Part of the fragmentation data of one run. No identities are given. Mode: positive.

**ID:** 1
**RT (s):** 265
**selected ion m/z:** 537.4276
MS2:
59.0616: 15
103.0836: 1
147.0641: 2
281.0398: 3
282.0558: 3
400.0450: 3
535.7087: 1
537.4220: 100

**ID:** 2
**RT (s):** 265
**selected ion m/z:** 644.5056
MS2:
221.1363: 6
229.1439: 3
313.2758: 10
371.2479: 7
437.3611: 6
451.3978: 3
453.3370: 3
455.3730: 18
467.3744: 28
581.4351: 12
609.4536: 15
609.4788: 29
627.4747: 4
644.5020: 100

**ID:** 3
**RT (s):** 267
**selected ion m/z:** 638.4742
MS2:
301.1406: 100
360.3237: 7
621.3101: 26
638.4777: 34

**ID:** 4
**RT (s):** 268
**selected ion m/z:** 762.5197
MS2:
184.0701: 3
311.2577: 34
337.2736: 38
413.2616: 4
425.3213: 3
621.4900: 22
727.4949: 6
745.4997: 19
762.5151: 100

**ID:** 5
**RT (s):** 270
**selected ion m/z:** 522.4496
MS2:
59.0630: 7
88.1137: 38
132.1370: 39
184.0702: 17
185.0361: 4
360.3177: 7
374.3078: 4
404.4123: 6
427.3735: 4
462.3452: 6
487.3849: 16
489.4124: 6
505.4456: 5
522.4467: 100

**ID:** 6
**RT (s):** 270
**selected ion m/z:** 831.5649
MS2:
184.0699: 2
219.1744: 6
231.1736: 12
360.3275: 1
413.2630: 18
413.3121: 1
441.2906: 14
441.3233: 1
460.1555: 3
516.2004: 4
572.2646: 1
628.3561: 1
772.0930: 2
831.5671: 100

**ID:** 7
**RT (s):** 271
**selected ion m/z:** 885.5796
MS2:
385.2744: 100
386.2776: 94
850.5143: 14
868.5174: 46

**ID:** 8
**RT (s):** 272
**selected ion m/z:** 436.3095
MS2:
149.0233: 8
376.2860: 10
418.3356: 5
419.1640: 100
419.3154: 20
436.3080: 12

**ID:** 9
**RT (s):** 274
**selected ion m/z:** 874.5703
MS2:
184.0740: 3
575.5057: 22
577.5197: 17
597.4854: 1
601.5219: 25
603.5327: 4
816.5630: 1
856.5538: 2
857.7460: 2
857.7845: 2
874.5739: 100

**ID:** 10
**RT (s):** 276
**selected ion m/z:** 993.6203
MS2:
175.1178: 38
993.6275: 100

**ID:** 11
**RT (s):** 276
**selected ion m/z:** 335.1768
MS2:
159.0746: 6
213.1603: 10
215.1478: 10
223.0521: 10
227.0842: 5
243.1763: 9
252.1762: 5
269.1972: 8
271.2108: 21
277.1223: 7
279.1193: 10
283.1399: 5
293.1986: 8
335.1789: 100

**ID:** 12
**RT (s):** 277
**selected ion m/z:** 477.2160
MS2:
215.1440: 9
223.0523: 13
271.2059: 17
279.1149: 26
305.0353: 12
335.1791: 50
361.0981: 38
417.1606: 100
477.2196: 8

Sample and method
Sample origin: Mus musculus
Study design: Untargeted lipidomics compares hepatic lipid profiles of wild type and knockout mice fed a high fat diet for 10 weeks. Each sample pooled liver tissue from three mice of the same group.
Method: QTOF positive mode
Material: liver
Medium: high fat diet for 10 weeks
Genotype: wild type
Dataset: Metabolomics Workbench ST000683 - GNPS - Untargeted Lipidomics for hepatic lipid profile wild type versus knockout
